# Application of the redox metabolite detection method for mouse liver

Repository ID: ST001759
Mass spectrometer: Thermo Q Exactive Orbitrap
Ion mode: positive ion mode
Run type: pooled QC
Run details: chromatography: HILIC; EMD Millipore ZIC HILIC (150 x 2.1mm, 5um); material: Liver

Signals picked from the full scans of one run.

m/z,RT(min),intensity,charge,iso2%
81.506,1.87,1.1e5,-,-
89.393,1.87,1.1e5,-,-
92.283,1.87,9.7e4,-,-
758.012,1.87,9.0e4,-,-
792.588,1.90,2.3e5,-,-
706.537,1.90,2.3e5,1,-
650.437,1.90,2.3e5,-,-
87.285,1.90,2.3e5,-,-
860.612,1.90,2.0e5,-,-
800.613,1.90,1.5e5,-,-
720.551,1.90,1.4e5,-,-
744.587,1.90,1.4e5,-,-
86.838,1.90,1.2e5,-,-
338.341,1.90,1.1e5,-,-
223.063,1.90,9.8e4,-,-
81.504,1.90,8.5e4,-,-
195.641,1.90,7.2e4,-,-
189.892,1.90,6.9e4,-,-
81.169,1.90,5.2e4,-,-
125.000,1.92,2.5e5,-,-
87.511,1.92,2.2e5,-,-
81.394,1.92,2.1e5,-,-
87.509,1.92,1.9e5,-,-
570.281,1.92,1.7e5,-,-
81.393,1.92,1.6e5,-,-
758.679,1.92,1.4e5,-,-
839.632,1.92,1.0e5,-,-
81.617,1.92,8.2e4,-,-
81.618,1.92,7.4e4,-,-
399.346,1.92,7.0e4,-,-
304.175,1.95,2.5e5,-,-
759.629,1.95,2.0e5,-,-
718.533,1.95,1.7e5,-,-
332.206,1.95,1.2e5,-,-
788.662,1.95,6.9e4,-,-
317.210,1.97,1.6e5,-,-
369.351,1.97,1.5e5,-,-
144.065,1.97,1.0e5,-,-
403.305,1.97,9.2e4,-,-
236.222,1.97,8.9e4,-,-
